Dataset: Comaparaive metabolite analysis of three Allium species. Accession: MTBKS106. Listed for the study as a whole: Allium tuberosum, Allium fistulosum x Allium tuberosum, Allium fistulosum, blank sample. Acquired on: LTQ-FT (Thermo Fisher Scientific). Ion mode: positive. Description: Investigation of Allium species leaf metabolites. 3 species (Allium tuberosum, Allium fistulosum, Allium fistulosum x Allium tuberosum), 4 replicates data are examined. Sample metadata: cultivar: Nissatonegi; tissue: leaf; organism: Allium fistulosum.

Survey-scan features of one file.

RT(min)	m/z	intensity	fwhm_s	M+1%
21.98	470.357	1.5e4	29	-
22.01	142.097	5.1e4	20	-
22.04	1111.312	7.5e4	8	55
22.04	653.171	5.1e4	8	-
22.04	818.914	1.4e4	71	-
22.08	933.230	5.5e4	9	-
22.11	448.217	6.6e4	9	-
22.11	269.138	5.6e4	8	-
22.14	412.066	8.9e4	7	-
22.14	884.960	2.3e4	11	-
22.17	241.074	4.9e4	18	-
22.20	249.206	3.6e4	45	-
22.20	294.264	1.4e4	22	-
22.23	558.585	3.1e4	14	84
22.23	419.190	2.2e4	25	-
22.23	810.449	2.0e4	193	-
22.23	428.042	1.4e4	16	-
22.26	236.184	3.7e4	45	-
22.26	376.042	3.2e4	30	-
22.28	609.217	8.2e4	11	-
22.28	469.354	4.8e4	150	-
22.28	1119.724	4.4e4	109	-
22.28	810.875	3.4e4	183	-
22.28	302.020	2.9e4	111	-
22.28	412.941	2.8e4	12	-
22.28	626.244	2.0e4	7	-
22.31	241.074	4.8e4	11	-
22.31	578.310	2.4e4	14	-
22.34	518.111	4.0e4	18	-
22.34	540.612	4.0e4	84	-
22.34	448.217	2.9e4	9	-
22.34	208.082	1.8e4	62	-
22.34	380.036	1.5e4	79	-
22.37	224.012	9.9e4	7	-
22.37	350.217	4.9e4	9	-
22.37	945.313	2.5e4	11	-
22.40	354.067	8.5e4	12	-
22.40	366.212	6.8e4	9	-
22.40	523.217	6.2e4	11	31
22.40	142.097	4.2e4	18	-
22.40	556.000	2.5e4	12	-
22.43	306.999	5.0e4	7	-
22.43	540.244	2.9e4	9	-
22.43	477.992	2.1e4	9	-
22.43	432.020	1.7e4	91	-
22.49	810.433	4.2e4	37	-
22.49	435.258	1.8e4	9	-
22.52	182.985	1.2e4	23	-
22.55	810.399	6.0e4	13	-
22.59	818.412	1.7e4	19	-
22.62	634.141	6.8e4	16	-
22.62	661.105	5.9e4	8	-
22.62	662.097	4.8e4	21	-
22.62	428.098	4.7e4	10	-
22.62	282.101	2.9e4	14	-
22.62	223.064	1.5e4	16	-
22.65	487.088	5.5e4	16	-
22.65	376.042	3.4e4	59	-
22.65	470.357	1.6e4	35	-
22.65	660.080	1.2e4	18	-
22.68	371.206	1.0e5	8	-
22.72	702.148	7.4e4	10	29
22.75	241.074	5.7e4	6	-
22.75	142.097	4.4e4	19	-
22.78	949.260	9.9e4	10	44
22.78	386.015	8.1e4	141	-
22.78	307.002	1.5e4	16	-
22.82	316.070	4.0e4	7	-
22.82	632.125	2.1e4	7	-
22.85	142.097	4.8e4	21	-
22.85	533.217	2.2e4	7	-
22.85	419.191	2.2e4	52	-
22.85	811.436	1.6e4	21	-
22.87	315.093	3.2e4	43	-
22.90	227.983	1.3e4	10	-
22.93	504.076	6.4e4	13	-
22.93	662.117	2.3e4	15	-
22.93	810.845	1.5e4	52	-
22.96	518.112	1.8e4	12	-
22.98	387.014	1.9e4	25	-
23.01	609.290	7.4e4	19	-
23.01	811.919	7.1e4	169	-
23.01	810.374	4.3e4	227	-
23.01	503.191	4.1e4	8	-
23.01	275.026	1.8e4	10	-
23.04	609.261	4.3e4	10	-
23.04	812.419	2.0e4	60	-
23.07	504.096	4.5e4	9	-
23.07	249.206	3.2e4	15	-
23.07	378.039	3.0e4	78	-
23.07	382.029	1.6e4	64	-
23.10	385.044	2.5e4	17	-
23.13	534.052	6.8e4	11	-
23.13	195.088	2.1e4	63	-
23.16	460.034	1.4e4	46	-
23.19	991.211	1.0e5	9	-
23.19	1045.155	6.6e4	13	34
23.19	249.206	3.2e4	13	-
23.19	474.038	3.0e4	9	-
23.19	829.340	2.2e4	16	-
